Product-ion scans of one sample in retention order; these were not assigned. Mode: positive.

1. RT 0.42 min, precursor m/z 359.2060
BEGIN PEAKS
90.976(999)
91.057(59)
158.961(94)
158.970(38)
179.908(43)
226.946(47)
295.172(25)
299.192(31)
312.065(27)
315.224(27)
317.147(28)
320.252(27)
326.967(80)
340.253(31)
345.017(31)
END PEAKS

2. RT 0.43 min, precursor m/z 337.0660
BEGIN PEAKS
137.088(306)
163.913(184)
205.085(224)
225.934(306)
238.165(152)
254.882(247)
298.248(365)
299.166(999)
299.182(213)
300.124(294)
319.152(282)
337.062(152)
END PEAKS

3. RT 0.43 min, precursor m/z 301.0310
BEGIN PEAKS
88.920(822)
88.949(271)
114.007(353)
164.917(372)
168.006(527)
190.866(999)
229.151(333)
259.131(392)
283.057(431)
284.043(249)
END PEAKS

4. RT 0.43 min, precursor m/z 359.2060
BEGIN PEAKS
90.977(999)
91.009(23)
158.964(482)
207.906(71)
274.842(22)
343.022(39)
END PEAKS

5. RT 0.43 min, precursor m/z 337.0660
BEGIN PEAKS
85.102(640)
90.975(540)
95.089(999)
124.115(545)
247.251(443)
267.872(516)
274.115(448)
299.171(861)
335.245(447)
337.068(861)
END PEAKS

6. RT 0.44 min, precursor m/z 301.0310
BEGIN PEAKS
164.913(400)
179.900(742)
186.915(371)
216.952(425)
217.013(542)
259.013(485)
261.015(369)
261.098(514)
282.064(999)
283.071(514)
286.115(657)
END PEAKS

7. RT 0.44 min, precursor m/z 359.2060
BEGIN PEAKS
90.971(438)
90.979(999)
96.076(94)
158.963(147)
187.130(66)
190.899(43)
203.906(38)
222.971(58)
226.948(231)
246.885(38)
258.874(63)
299.188(107)
317.178(58)
321.232(183)
327.094(94)
345.154(66)
END PEAKS

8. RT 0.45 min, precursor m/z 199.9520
BEGIN PEAKS
60.982(74)
72.988(85)
78.993(34)
96.956(147)
96.967(99)
97.949(50)
100.930(64)
106.984(42)
106.995(224)
116.977(999)
117.938(37)
119.087(43)
121.040(254)
142.901(103)
142.913(202)
143.028(193)
158.005(187)
159.006(35)
160.912(37)
167.113(48)
182.137(64)
END PEAKS

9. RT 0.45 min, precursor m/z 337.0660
BEGIN PEAKS
81.952(96)
121.101(174)
135.115(132)
157.957(126)
172.859(96)
183.885(601)
196.826(102)
205.047(205)
227.873(114)
230.870(126)
233.046(896)
233.876(126)
243.981(118)
243.995(131)
248.859(126)
249.041(126)
256.853(217)
264.881(96)
267.068(126)
276.048(524)
277.016(906)
277.032(164)
277.045(97)
294.054(999)
295.055(144)
295.144(445)
300.155(120)
323.243(662)
END PEAKS

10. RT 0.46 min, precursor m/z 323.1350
BEGIN PEAKS
114.038(27)
141.013(23)
161.003(66)
176.087(43)
220.075(999)
221.079(103)
225.184(40)
260.972(27)
317.792(30)
END PEAKS

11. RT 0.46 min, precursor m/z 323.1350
BEGIN PEAKS
116.981(21)
176.086(35)
220.075(999)
221.077(83)
222.090(20)
264.108(26)
304.988(25)
END PEAKS

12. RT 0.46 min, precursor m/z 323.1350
BEGIN PEAKS
161.002(143)
170.873(26)
176.089(27)
220.076(999)
220.883(25)
221.079(56)
230.871(26)
243.866(34)
279.013(47)
294.051(74)
306.888(20)
END PEAKS

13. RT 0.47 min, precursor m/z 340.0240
BEGIN PEAKS
205.043(91)
216.837(190)
221.038(132)
224.996(118)
234.070(91)
240.892(85)
248.062(195)
249.033(102)
256.916(88)
263.838(118)
265.034(94)
276.027(108)
276.045(659)
276.906(302)
277.029(853)
278.902(182)
278.917(148)
279.952(88)
280.849(234)
284.935(149)
294.053(999)
295.063(176)
298.858(115)
301.075(749)
301.096(100)
302.079(597)
304.890(164)
304.924(96)
END PEAKS

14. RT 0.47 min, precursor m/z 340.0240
BEGIN PEAKS
81.035(106)
174.070(68)
211.890(120)
220.885(180)
233.066(232)
247.004(109)
249.033(228)
259.890(84)
260.945(76)
263.959(122)
264.027(102)
276.037(496)
276.058(114)
276.907(999)
277.035(277)
277.978(70)
278.897(116)
280.835(160)
280.852(450)
280.867(88)
281.854(120)
294.048(648)
297.950(80)
298.859(155)
299.988(80)
301.073(559)
304.902(214)
306.889(114)
END PEAKS

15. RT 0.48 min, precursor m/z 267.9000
BEGIN PEAKS
94.959(156)
130.993(183)
131.947(183)
140.948(187)
140.965(183)
142.902(152)
145.007(479)
151.026(164)
162.961(152)
181.919(272)
181.932(229)
182.962(370)
198.930(460)
204.945(156)
205.980(171)
207.989(369)
211.033(183)
212.952(183)
222.997(129)
225.042(175)
226.923(999)
227.000(251)
227.931(532)
229.028(411)
232.972(129)
235.027(148)
252.014(729)
253.009(209)
END PEAKS

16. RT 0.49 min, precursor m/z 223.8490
BEGIN PEAKS
97.969(63)
114.995(189)
124.895(198)
129.014(154)
139.978(75)
142.907(891)
160.923(65)
161.053(78)
161.067(75)
165.054(219)
165.924(90)
166.059(108)
166.950(98)
168.947(136)
180.976(101)
181.980(62)
182.016(108)
182.963(66)
182.974(63)
183.022(373)
183.931(999)
185.000(96)
189.056(415)
190.957(395)
207.037(91)
207.067(257)
208.967(399)
208.983(173)
END PEAKS

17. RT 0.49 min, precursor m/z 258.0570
BEGIN PEAKS
86.097(24)
104.107(999)
105.109(76)
125.000(101)
166.062(26)
184.073(146)
240.100(28)
END PEAKS

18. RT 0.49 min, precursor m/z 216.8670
BEGIN PEAKS
107.008(643)
112.983(181)
117.054(193)
122.010(200)
129.011(200)
130.045(206)
130.992(175)
132.992(194)
140.960(306)
142.083(318)
145.003(194)
146.026(150)
147.072(256)
151.018(412)
157.004(187)
158.951(325)
158.995(300)
171.025(212)
180.980(450)
181.004(237)
182.965(431)
183.931(194)
191.037(699)
198.968(200)
199.011(432)
200.047(999)
201.044(287)
202.035(237)
END PEAKS

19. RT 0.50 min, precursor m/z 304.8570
BEGIN PEAKS
117.010(204)
133.926(227)
145.002(454)
146.082(255)
150.049(522)
157.012(774)
159.024(370)
171.026(598)
181.971(528)
182.968(221)
186.972(874)
187.016(891)
189.023(465)
189.039(199)
196.991(619)
202.908(340)
204.981(204)
208.985(255)
211.979(199)
216.967(327)
216.978(961)
217.025(290)
220.932(218)
262.949(278)
262.985(999)
271.034(437)
280.049(363)
289.048(391)
END PEAKS

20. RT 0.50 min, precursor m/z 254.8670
BEGIN PEAKS
86.095(42)
104.106(999)
124.998(42)
144.948(25)
168.946(29)
184.074(147)
212.920(52)
214.970(29)
218.908(25)
220.917(69)
241.025(22)
END PEAKS

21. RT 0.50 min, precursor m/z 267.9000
BEGIN PEAKS
69.035(84)
101.022(83)
102.996(321)
105.014(76)
114.997(61)
117.014(204)
124.991(71)
129.012(85)
138.023(87)
142.906(54)
143.026(106)
145.007(999)
146.011(84)
153.013(246)
154.967(56)
157.006(463)
159.026(322)
171.012(139)
171.024(292)
172.028(60)
183.018(182)
183.041(55)
184.975(57)
195.024(99)
201.034(118)
205.956(178)
229.028(75)
249.119(65)
END PEAKS

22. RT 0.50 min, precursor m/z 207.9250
BEGIN PEAKS
99.005(87)
99.046(83)
111.000(80)
114.949(131)
114.998(87)
125.018(70)
126.945(250)
128.949(114)
128.963(79)
129.052(67)
129.998(89)
139.971(74)
141.011(201)
144.943(101)
144.963(145)
146.014(82)
147.065(66)
157.007(64)
167.970(114)
168.978(60)
169.008(999)
171.020(121)
172.978(64)
176.968(109)
187.014(73)
189.058(61)
190.984(71)
201.042(92)
END PEAKS

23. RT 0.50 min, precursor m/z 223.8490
BEGIN PEAKS
97.967(179)
99.979(64)
113.020(126)
117.013(55)
124.896(212)
133.968(82)
140.893(57)
140.964(95)
142.907(450)
155.027(71)
157.002(97)
165.058(133)
165.941(62)
168.942(84)
170.918(55)
172.975(51)
178.119(75)
179.015(115)
181.986(64)
182.995(62)
183.023(999)
183.933(635)
184.029(325)
187.027(60)
189.051(190)
203.044(66)
207.014(83)
208.973(299)
END PEAKS

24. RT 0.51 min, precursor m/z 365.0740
BEGIN PEAKS
130.997(260)
145.003(668)
157.006(643)
159.024(349)
171.025(998)
187.017(383)
196.980(280)
201.030(321)
211.014(314)
225.000(294)
225.027(580)
225.055(999)
229.028(506)
231.044(274)
241.932(424)
243.051(274)
247.046(434)
249.051(499)
255.052(891)
259.037(323)
267.059(718)
269.989(342)
291.060(635)
309.077(793)
318.985(636)
321.069(342)
347.037(461)
349.072(314)
END PEAKS

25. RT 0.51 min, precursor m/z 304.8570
BEGIN PEAKS
85.025(223)
111.949(246)
114.949(551)
115.961(251)
143.032(251)
157.008(846)
161.033(300)
166.983(999)
170.969(257)
171.021(725)
181.956(393)
182.965(699)
183.018(393)
184.918(235)
186.969(322)
187.024(355)
198.970(453)
203.969(235)
209.994(257)
216.974(491)
218.982(339)
220.913(287)
220.925(324)
243.928(240)
245.877(344)
249.005(232)
268.947(285)
290.064(295)
END PEAKS

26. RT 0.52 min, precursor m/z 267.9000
BEGIN PEAKS
99.001(165)
103.001(202)
114.990(130)
117.011(394)
124.989(143)
129.011(114)
132.936(110)
137.019(189)
140.969(122)
145.008(999)
146.014(122)
147.034(186)
153.015(295)
157.009(696)
159.023(259)
160.026(129)
171.023(905)
172.028(133)
174.975(237)
175.017(114)
182.964(208)
187.968(108)
189.031(163)
209.954(108)
223.024(116)
229.029(163)
249.006(110)
251.003(161)
END PEAKS

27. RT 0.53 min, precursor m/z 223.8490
BEGIN PEAKS
93.068(131)
97.969(347)
139.967(297)
140.954(268)
141.011(145)
141.957(211)
142.902(510)
142.991(442)
144.954(273)
158.976(170)
165.055(515)
165.923(317)
168.027(176)
168.942(187)
168.951(124)
176.989(145)
181.996(197)
182.037(273)
183.020(293)
183.935(999)
184.932(127)
185.005(131)
186.073(135)
187.024(183)
189.050(373)
196.056(135)
207.032(173)
208.967(241)
END PEAKS

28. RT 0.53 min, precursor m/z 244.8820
BEGIN PEAKS
94.027(187)
97.026(407)
98.058(390)
98.985(253)
135.116(242)
145.018(203)
146.899(209)
147.029(539)
148.034(321)
148.939(209)
152.900(588)
161.002(203)
180.064(832)
180.976(253)
182.013(187)
182.081(700)
182.962(568)
183.029(467)
196.929(198)
198.995(209)
200.011(308)
204.985(214)
205.991(357)
211.022(214)
214.923(764)
226.061(999)
228.056(429)
230.100(478)
END PEAKS

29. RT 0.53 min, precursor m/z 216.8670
BEGIN PEAKS
85.943(191)
99.006(351)
114.946(246)
116.975(141)
126.948(326)
128.963(250)
136.075(181)
137.013(216)
141.010(657)
142.908(328)
153.016(477)
153.974(186)
155.021(291)
156.962(196)
164.069(186)
168.064(280)
168.981(151)
171.030(242)
180.969(216)
181.008(292)
182.965(999)
186.072(171)
198.000(286)
199.019(459)
199.052(146)
200.974(868)
201.031(166)
202.025(291)
END PEAKS

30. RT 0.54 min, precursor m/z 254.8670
BEGIN PEAKS
92.967(448)
104.106(263)
124.954(307)
125.868(371)
140.956(519)
153.910(474)
158.955(333)
164.989(250)
168.950(999)
169.036(275)
170.039(468)
174.966(235)
188.018(230)
194.911(435)
196.103(230)
197.084(346)
197.900(365)
202.032(282)
208.983(212)
210.041(662)
213.004(327)
216.883(359)
216.976(230)
220.913(499)
220.926(354)
230.994(250)
236.170(218)
236.970(897)
END PEAKS

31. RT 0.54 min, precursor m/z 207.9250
BEGIN PEAKS
87.000(76)
99.002(69)
105.013(419)
114.942(103)
114.999(129)
117.012(819)
126.947(183)
129.010(127)
131.027(57)
133.006(232)
135.019(491)
135.028(418)
136.031(66)
138.966(154)
141.019(57)
143.028(243)
145.009(81)
161.041(521)
166.972(115)
167.972(259)
168.945(103)
168.971(117)
169.004(152)
171.024(121)
173.038(999)
176.112(66)
191.054(99)
193.930(75)
END PEAKS

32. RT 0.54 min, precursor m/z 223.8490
BEGIN PEAKS
97.970(754)
109.024(138)
121.063(180)
140.960(553)
141.962(224)
142.906(404)
153.016(225)
156.969(211)
164.072(297)
165.051(232)
165.917(138)
168.947(432)
170.909(709)
174.957(138)
178.053(301)
182.025(142)
182.947(202)
183.028(159)
183.929(999)
185.000(352)
185.012(389)
185.102(138)
186.025(156)
186.956(176)
187.020(149)
206.963(207)
208.970(138)
210.036(183)
END PEAKS

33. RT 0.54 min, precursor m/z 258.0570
BEGIN PEAKS
95.021(260)
126.946(256)
133.001(299)
139.045(145)
140.956(161)
146.970(165)
153.907(338)
155.027(355)
166.976(227)
170.047(124)
184.053(149)
186.901(219)
189.078(214)
193.104(173)
195.080(264)
196.979(999)
197.896(235)
204.905(157)
211.030(131)
214.079(182)
218.014(491)
220.924(180)
221.045(128)
222.075(169)
223.064(231)
225.032(226)
229.035(136)
243.042(210)
END PEAKS

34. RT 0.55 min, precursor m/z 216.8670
BEGIN PEAKS
71.047(196)
96.042(255)
115.085(372)
122.065(272)
126.949(225)
137.015(194)
141.012(685)
142.963(176)
144.026(370)
154.024(186)
155.013(206)
156.022(353)
162.032(196)
171.006(193)
180.022(401)
197.998(480)
198.031(529)
198.108(215)
199.022(710)
199.075(184)
200.084(999)
201.014(362)
201.034(279)
201.050(966)
201.109(235)
202.019(206)
202.048(264)
202.106(441)
END PEAKS

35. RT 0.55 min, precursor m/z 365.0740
BEGIN PEAKS
136.060(238)
157.005(87)
189.982(308)
190.990(80)
191.996(176)
201.000(107)
204.084(169)
231.046(160)
234.094(227)
234.108(106)
236.072(154)
236.114(999)
248.015(107)
248.991(181)
249.056(170)
249.998(450)
251.000(82)
252.101(273)
261.004(100)
262.001(153)
263.018(98)
275.015(140)
279.947(98)
303.001(87)
322.021(844)
323.017(114)
323.031(281)
350.020(164)
END PEAKS

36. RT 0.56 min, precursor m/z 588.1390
BEGIN PEAKS
136.061(210)
190.987(61)
207.992(54)
232.999(101)
235.985(130)
248.997(216)
250.000(233)
262.002(232)
276.987(61)
277.994(82)
290.002(63)
291.001(141)
303.006(158)
306.082(59)
322.022(999)
323.010(73)
323.028(81)
324.022(64)
335.007(56)
339.027(585)
340.026(54)
366.039(76)
393.032(190)
394.038(164)
422.038(107)
423.046(80)
453.057(55)
498.080(72)
END PEAKS

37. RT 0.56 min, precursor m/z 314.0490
BEGIN PEAKS
97.028(246)
98.031(20)
136.061(999)
137.064(67)
143.018(76)
162.075(24)
178.073(108)
179.074(27)
180.086(46)
181.093(139)
223.056(46)
231.073(24)
232.088(45)
237.116(33)
248.073(43)
249.090(22)
250.094(36)
251.084(21)
265.117(36)
274.006(22)
278.068(42)
284.970(40)
295.055(21)
296.081(121)
296.128(62)
END PEAKS

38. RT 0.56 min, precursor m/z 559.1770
BEGIN PEAKS
136.062(999)
137.058(64)
152.058(113)
224.036(80)
232.042(227)
243.895(46)
248.031(76)
250.040(85)
250.062(84)
262.049(265)
264.067(100)
274.052(252)
278.025(63)
292.064(93)
310.070(788)
348.100(51)
352.074(208)
364.080(115)
364.094(83)
365.080(127)
366.084(58)
366.098(58)
376.084(108)
392.984(46)
394.082(477)
394.102(97)
396.104(59)
424.098(52)
END PEAKS

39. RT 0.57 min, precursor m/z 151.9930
BEGIN PEAKS
93.009(26)
107.037(27)
110.035(123)
119.036(43)
135.030(999)
136.014(232)
136.032(52)
END PEAKS

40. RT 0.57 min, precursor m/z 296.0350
BEGIN PEAKS
70.067(69)
119.035(91)
123.058(165)
136.062(999)
136.156(148)
137.054(126)
137.069(148)
143.015(501)
144.016(81)
145.072(77)
167.076(92)
170.985(159)
176.060(164)
178.068(409)
179.072(80)
185.961(75)
192.069(128)
220.085(330)
232.079(113)
237.935(124)
240.028(73)
248.077(234)
248.998(88)
253.071(97)
264.983(221)
278.081(298)
280.092(70)
280.105(105)
END PEAKS

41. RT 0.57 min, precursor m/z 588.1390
BEGIN PEAKS
136.063(762)
235.982(344)
248.997(234)
250.003(556)
250.087(130)
261.001(177)
262.000(307)
263.007(298)
290.996(384)
292.012(154)
300.980(162)
303.002(171)
306.077(511)
314.087(136)
322.023(999)
322.154(142)
323.026(466)
339.024(988)
339.044(212)
340.031(292)
366.026(197)
367.044(216)
394.046(397)
395.048(197)
422.051(134)
453.050(202)
454.053(150)
498.078(176)
END PEAKS

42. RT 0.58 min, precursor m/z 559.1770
BEGIN PEAKS
136.062(999)
136.167(135)
142.913(145)
152.054(300)
162.967(193)
224.034(206)
248.033(148)
262.051(145)
278.029(142)
279.021(128)
289.051(135)
292.055(228)
292.082(210)
294.983(119)
310.055(155)
310.075(375)
315.045(235)
319.989(164)
338.012(180)
350.104(187)
352.080(303)
364.084(184)
366.092(151)
369.045(210)
383.082(197)
393.063(235)
427.053(119)
431.090(151)
END PEAKS

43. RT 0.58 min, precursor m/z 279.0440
BEGIN PEAKS
136.056(95)
136.065(162)
144.103(198)
166.054(51)
170.036(172)
171.049(90)
186.033(51)
190.042(50)
201.044(999)
201.133(60)
202.050(63)
222.972(69)
232.019(153)
232.040(122)
234.039(250)
235.043(76)
236.100(57)
236.150(189)
238.975(71)
240.994(53)
260.141(176)
260.155(242)
261.155(47)
265.039(45)
END PEAKS

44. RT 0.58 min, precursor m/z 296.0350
BEGIN PEAKS
51.942(258)
85.971(775)
122.065(274)
136.056(999)
136.067(384)
136.077(284)
137.062(495)
139.081(237)
143.015(502)
166.956(574)
168.967(761)
180.083(387)
182.992(452)
196.202(345)
196.900(388)
212.997(429)
219.014(287)
226.082(553)
227.108(273)
229.962(345)
234.970(366)
261.059(301)
263.031(416)
277.044(517)
277.104(574)
279.068(280)
280.091(696)
280.115(258)
END PEAKS

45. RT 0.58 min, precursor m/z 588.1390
BEGIN PEAKS
136.064(256)
235.995(226)
238.979(375)
242.994(217)
244.995(215)
250.002(215)
262.002(348)
276.986(246)
278.978(509)
287.024(333)
298.991(538)
303.009(551)
306.077(297)
312.961(200)
321.036(241)
322.017(999)
323.019(389)
339.027(571)
339.196(220)
383.951(466)
383.968(312)
394.030(234)
394.052(228)
428.420(456)
457.078(277)
489.965(481)
510.069(323)
543.076(451)
END PEAKS

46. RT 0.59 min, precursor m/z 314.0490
BEGIN PEAKS
97.028(83)
136.062(999)
137.045(49)
137.068(49)
143.011(62)
143.020(40)
155.004(49)
162.080(102)
178.070(180)
180.089(887)
181.089(987)
182.092(138)
213.040(62)
227.979(39)
239.022(85)
242.952(45)
253.073(51)
253.086(50)
254.951(39)
269.069(75)
270.092(36)
285.026(36)
295.998(51)
296.074(69)
296.086(42)
296.128(39)
297.069(103)
299.997(37)
END PEAKS

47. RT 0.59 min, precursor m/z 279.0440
BEGIN PEAKS
77.021(50)
136.061(359)
144.100(144)
166.054(299)
166.953(97)
170.040(110)
186.036(79)
195.971(77)
201.046(999)
214.033(76)
215.133(61)
232.023(153)
234.034(97)
235.045(94)
236.148(292)
237.151(55)
238.974(169)
240.994(125)
260.149(743)
261.157(110)
265.019(64)
END PEAKS

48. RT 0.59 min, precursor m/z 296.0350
BEGIN PEAKS
121.995(130)
131.953(126)
136.063(999)
145.009(194)
156.005(186)
157.007(197)
157.061(541)
166.956(245)
168.968(242)
178.071(257)
184.962(233)
188.906(122)
199.046(122)
209.077(182)
213.996(142)
214.983(193)
216.981(146)
226.034(138)
236.928(122)
241.112(150)
249.017(170)
256.980(194)
260.019(201)
263.008(130)
265.227(170)
277.260(166)
278.066(194)
279.072(178)
END PEAKS

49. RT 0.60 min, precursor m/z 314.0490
BEGIN PEAKS
136.060(544)
137.066(86)
148.053(30)
157.008(46)
162.077(48)
163.061(33)
163.074(31)
163.086(51)
164.059(33)
164.067(43)
167.963(33)
172.020(38)
178.068(30)
180.087(667)
181.090(999)
182.095(75)
182.995(60)
195.037(34)
198.974(87)
223.973(43)
227.011(46)
228.045(34)
250.036(37)
258.962(29)
273.047(48)
296.080(53)
297.026(30)
298.062(42)
END PEAKS

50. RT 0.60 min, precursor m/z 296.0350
BEGIN PEAKS
85.028(534)
136.061(483)
143.021(797)
144.936(495)
157.054(554)
166.952(880)
168.970(455)
170.038(920)
178.075(821)
182.987(989)
184.967(881)
197.017(376)
201.003(376)
201.060(435)
208.020(465)
210.012(999)
212.977(348)
235.019(356)
235.074(564)
241.038(376)
241.069(396)
251.103(643)
257.997(435)
258.982(485)
262.884(415)
277.089(386)
280.084(512)
280.118(356)
END PEAKS

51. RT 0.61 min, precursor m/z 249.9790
BEGIN PEAKS
98.972(53)
102.014(116)
117.058(58)
136.062(999)
141.020(40)
142.043(149)
152.063(47)
153.016(42)
158.998(46)
160.052(88)
161.094(50)
162.014(45)
166.951(127)
168.968(140)
186.032(40)
188.030(167)
204.022(159)
205.002(60)
206.042(867)
207.044(159)
208.037(84)
209.045(54)
209.981(54)
211.018(306)
212.019(93)
217.039(55)
232.023(45)
235.031(75)
END PEAKS

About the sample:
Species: Lecanicillium psalliotae
Mass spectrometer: Xevo TQ MS
Medium: oats
Strain: H35
Title: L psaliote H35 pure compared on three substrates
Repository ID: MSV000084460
